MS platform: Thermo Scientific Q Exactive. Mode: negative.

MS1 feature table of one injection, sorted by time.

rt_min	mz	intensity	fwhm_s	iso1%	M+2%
1.53	150.887	1.1e5	16	-	-
1.53	132.946	7.1e4	19	-	-
1.53	197.958	6.6e4	14	-	-
1.53	128.933	4.6e4	11	-	-
1.54	83.050	3.7e4	17	-	-
1.55	144.870	1.5e5	18	-	-
1.55	327.233	4.4e4	10	-	-
1.55	253.217	3.6e4	19	-	-
1.56	169.017	7.1e4	22	-	-
1.57	163.076	6.6e4	29	-	-
1.57	139.998	4.7e4	7	-	-
1.57	197.082	3.6e4	18	-	-
1.57	142.991	3.6e4	5	-	-
1.57	322.185	3.4e4	4	-	-
1.58	304.236	3.5e4	13	-	-
1.59	146.867	1.5e5	19	-	-
1.59	168.914	1.0e5	21	-	-
1.59	148.864	4.8e4	17	-	-
1.61	176.981	8.4e4	20	-	-
1.61	86.025	5.1e4	17	-	-
1.61	515.287	4.6e4	5	-	-
1.62	248.997	3.5e5	10	11	-
1.66	141.071	1.8e5	6	-	-
1.66	160.908	5.4e4	4	-	-
1.66	121.073	3.7e4	9	-	-
1.67	140.964	1.5e5	5	-	-
1.67	197.720	5.9e4	5	-	-
1.67	195.724	4.5e4	5	-	-
1.67	160.778	4.3e4	8	-	-
1.67	162.774	4.0e4	6	-	-
1.68	162.907	4.2e4	10	-	-
1.73	129.006	7.6e4	28	-	-
1.75	136.017	6.3e4	50	-	-
1.76	165.041	8.7e4	6	-	-
1.76	120.987	4.2e4	30	-	-
1.77	197.898	4.8e4	8	-	-
1.77	195.900	4.1e4	4	-	-
1.81	121.073	3.8e4	4	-	-
1.83	82.030	9.3e4	34	-	-
1.83	221.842	6.3e4	9	-	-
1.84	259.816	2.2e5	8	-	-
1.84	219.845	1.0e5	9	-	-
1.84	87.973	7.2e4	12	-	-
1.84	519.347	4.7e4	9	-	-
1.84	223.849	4.2e4	9	-	-
1.84	299.829	3.9e4	9	-	-
1.84	258.819	3.6e4	7	-	-
1.84	301.826	3.5e4	9	-	-
1.84	256.822	3.5e4	8	-	-
1.86	106.041	1.4e5	8	-	-
1.86	144.970	5.7e4	11	-	-
1.86	116.004	4.6e4	11	-	-
1.87	193.979	1.1e5	11	-	-
1.87	89.970	5.9e4	12	-	-
1.87	217.035	3.7e4	9	-	-
1.88	311.169	3.8e5	11	18	-
1.88	186.104	3.0e5	12	13	-
1.88	325.184	2.8e5	11	17	-
1.88	297.153	1.7e5	12	-	-
1.88	459.327	1.2e5	10	36	-
1.88	215.051	1.2e5	10	-	-
1.88	301.217	1.1e5	6	20	-
1.88	165.041	7.7e4	13	-	-
1.88	218.031	6.9e4	9	-	-
1.88	181.135	6.2e4	11	-	-
1.88	219.027	6.0e4	11	-	-
1.88	206.942	5.1e4	14	-	-
1.88	200.961	5.0e4	17	-	-
1.88	339.200	4.2e4	14	-	-
1.88	158.072	4.0e4	14	-	-
1.88	208.991	3.7e4	16	-	-
1.89	160.935	3.5e5	18	-	-
1.89	299.202	1.8e5	3	-	-
1.89	142.973	1.7e5	11	-	-
1.89	140.976	1.7e5	11	-	-
1.89	195.976	1.3e5	12	-	-
1.89	159.939	9.2e4	18	-	-
1.89	146.966	8.0e4	8	-	-
1.89	197.973	7.8e4	11	-	-
1.89	295.264	5.4e4	2	-	-
1.90	140.994	2.3e5	6	-	-
1.90	243.010	2.0e5	16	-	-
1.90	281.249	1.7e5	4	20	-
1.90	139.998	8.6e4	6	-	-
1.90	142.991	7.1e4	7	-	-
1.90	94.965	5.9e4	11	-	-
1.91	602.346	4.0e5	2	30	-
1.91	582.378	3.6e5	2	27	-
1.91	167.837	3.0e5	9	-	-
1.91	578.302	2.7e5	2	32	27
1.91	202.091	2.6e5	4	-	-
1.91	192.049	2.6e5	2	-	-
1.91	329.153	2.4e5	2	-	-
1.91	241.012	2.4e5	2	-	-
1.91	333.092	2.3e5	2	-	-
1.91	265.075	2.2e5	3	-	-
1.91	95.025	2.2e5	4	-	-
1.91	578.346	2.2e5	2	29	-
1.91	241.073	2.0e5	2	-	-
1.91	297.244	2.0e5	4	20	-
